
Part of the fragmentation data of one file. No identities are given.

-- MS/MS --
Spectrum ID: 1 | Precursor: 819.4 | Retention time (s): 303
110.3  611, 142.1  592, 143.7  802, 216.7  640, 221.2  1000
333.9  757, 436.8  676, 644.0  645

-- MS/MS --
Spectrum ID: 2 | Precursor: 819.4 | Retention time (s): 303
68.1  297, 105.1  282, 184.8  319, 216.0  282, 236.9  307
285.4  318, 304.3  1000, 441.3  293, 464.6  332

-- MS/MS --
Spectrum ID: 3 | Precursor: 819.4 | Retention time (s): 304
90.8  766, 136.2  732, 159.2  673, 213.6  833, 221.7  735
225.4  773, 268.9  737, 401.4  668, 408.6  685, 412.2  1000

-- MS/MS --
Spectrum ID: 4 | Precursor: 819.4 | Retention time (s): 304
98.0  806, 100.1  869, 183.7  820, 200.3  790, 221.2  896
346.6  857, 383.1  1000, 538.3  849

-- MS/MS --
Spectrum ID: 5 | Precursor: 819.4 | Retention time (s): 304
61.5  716, 66.8  653, 83.0  714, 94.8  597, 173.7  701
258.7  688, 304.3  1000, 349.2  682

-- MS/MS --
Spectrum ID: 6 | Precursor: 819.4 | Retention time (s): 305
70.6  707, 74.6  525, 75.1  531, 100.8  549, 136.3  723
144.0  625, 197.7  590, 202.7  546, 221.2  1000, 261.4  590
267.0  679, 505.9  612, 738.9  607

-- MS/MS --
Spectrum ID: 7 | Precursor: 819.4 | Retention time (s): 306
60.1  768, 61.4  648, 65.6  768, 78.2  699, 79.7  850
80.9  701, 82.3  870, 100.2  1000, 108.0  968, 172.4  877
265.8  894, 460.3  930, 722.4  919

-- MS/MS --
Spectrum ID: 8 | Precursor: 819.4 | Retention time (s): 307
58.2  703, 60.7  751, 67.6  726, 83.5  976, 91.2  754
142.6  930, 182.8  1000, 212.6  913, 528.7  914, 533.5  913

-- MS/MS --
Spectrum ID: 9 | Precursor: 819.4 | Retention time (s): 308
59.7  815, 67.2  868, 72.3  806, 81.7  670, 91.9  722
102.5  858, 126.1  1000, 140.0  826, 221.2  958, 660.0  979

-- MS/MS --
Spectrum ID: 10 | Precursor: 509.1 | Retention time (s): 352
52.1  444, 57.8  478, 73.2  524, 73.4  482, 91.4  548
176.0  952, 181.6  496, 212.1  569, 245.0  1000, 252.7  498
264.9  499, 275.8  466, 417.7  489, 483.6  531

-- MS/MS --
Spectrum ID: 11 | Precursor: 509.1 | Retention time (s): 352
64.6  601, 66.9  609, 71.0  594, 77.9  573, 80.7  791
127.8  665, 221.2  1000, 446.7  755

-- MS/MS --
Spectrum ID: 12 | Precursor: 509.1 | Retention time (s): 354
51.4  656, 65.3  749, 89.6  701, 91.3  656, 103.1  693
114.3  757, 128.2  790, 201.1  785, 221.2  921, 221.2  1000
249.6  798, 427.6  780, 448.2  718

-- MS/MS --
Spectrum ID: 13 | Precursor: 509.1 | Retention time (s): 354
53.4  161, 154.4  196, 155.4  210, 159.1  216, 213.5  188
215.2  1000, 215.3  649, 245.0  407

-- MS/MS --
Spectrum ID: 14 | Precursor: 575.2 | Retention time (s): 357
65.1  572, 67.8  541, 72.4  584, 126.9  857, 221.2  1000
352.2  588, 414.7  610

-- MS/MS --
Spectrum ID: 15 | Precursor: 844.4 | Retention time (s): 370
128.1  629, 129.1  98, 159.3  82, 167.1  924, 168.1  1000
169.1  141, 221.2  112, 306.7  69, 490.3  85

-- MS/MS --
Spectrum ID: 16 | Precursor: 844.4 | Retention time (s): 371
159.6  158, 167.1  1000, 168.1  780, 221.2  211, 221.5  167
275.0  140, 460.9  127, 559.0  159

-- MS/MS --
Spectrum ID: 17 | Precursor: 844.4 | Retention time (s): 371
125.1  90, 128.1  662, 167.1  462, 168.1  1000, 215.2  75
304.3  178, 473.0  75, 490.3  320, 524.8  76, 530.4  160
630.5  89, 637.5  98, 660.2  93, 718.7  361, 785.7  79
812.9  92

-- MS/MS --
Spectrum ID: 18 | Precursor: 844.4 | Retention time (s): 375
63.1  566, 72.3  451, 72.9  527, 74.2  496, 74.6  490
76.7  461, 91.3  509, 101.9  685, 125.4  527, 128.5  586
181.0  637, 199.4  611, 221.2  1000, 245.8  507, 311.9  506
324.0  523, 407.2  582, 569.8  700, 687.7  689

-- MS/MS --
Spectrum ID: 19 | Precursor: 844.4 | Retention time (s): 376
87.7  478, 92.3  571, 93.1  490, 120.3  524, 158.0  522
167.1  462, 221.2  1000, 695.6  583

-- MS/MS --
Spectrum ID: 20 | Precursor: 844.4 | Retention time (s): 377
87.2  455, 88.4  424, 138.0  479, 174.1  413, 304.3  1000
337.5  416, 357.9  485, 514.3  478, 721.6  443

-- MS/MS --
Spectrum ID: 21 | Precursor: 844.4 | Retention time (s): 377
68.3  606, 72.9  576, 84.6  547, 86.2  616, 121.9  587
128.8  605, 164.5  731, 183.1  598, 221.2  1000, 278.0  582
301.6  790, 360.4  695, 427.7  609, 794.1  672

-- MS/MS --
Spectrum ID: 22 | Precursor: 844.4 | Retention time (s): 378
80.4  481, 227.7  504, 280.5  590, 298.1  497, 304.3  515
304.3  1000, 356.1  507, 359.7  606, 513.4  570

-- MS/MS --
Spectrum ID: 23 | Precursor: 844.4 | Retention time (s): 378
65.6  604, 155.5  647, 221.2  1000, 419.8  683, 494.3  788
554.3  704, 599.2  666, 611.3  659

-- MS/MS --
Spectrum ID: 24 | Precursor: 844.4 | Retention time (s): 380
67.7  457, 83.6  467, 101.9  480, 116.8  461, 167.1  561
168.1  727, 188.6  466, 191.5  521, 193.5  507, 235.1  496
251.3  415, 293.4  459, 304.3  1000, 591.5  463

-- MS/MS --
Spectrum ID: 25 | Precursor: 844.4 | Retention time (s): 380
62.0  688, 97.1  680, 125.4  772, 129.2  675, 130.5  815
139.8  849, 221.2  1000, 241.9  835, 241.9  767

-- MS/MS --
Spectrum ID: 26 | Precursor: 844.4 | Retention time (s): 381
70.7  850, 71.9  849, 113.2  936, 139.7  1000, 167.6  849
719.4  967

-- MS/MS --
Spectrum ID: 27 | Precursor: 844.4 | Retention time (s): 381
60.7  829, 70.5  805, 140.0  742, 168.1  906, 181.0  1000
221.2  998, 421.7  849

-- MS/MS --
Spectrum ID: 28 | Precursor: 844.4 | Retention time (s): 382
78.6  816, 81.3  762, 90.6  790, 117.7  701, 168.1  1000
204.6  801, 220.7  751, 304.3  958, 304.3  961, 341.4  815
409.5  885, 461.3  837

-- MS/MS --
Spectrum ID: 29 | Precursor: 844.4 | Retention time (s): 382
65.8  703, 117.3  674, 168.1  769, 183.3  791, 221.2  1000
540.0  904, 834.3  753

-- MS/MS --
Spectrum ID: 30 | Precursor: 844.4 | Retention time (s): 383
63.6  852, 65.6  715, 74.2  739, 78.5  838, 111.8  736
175.4  940, 221.2  906, 295.9  1000, 385.4  792
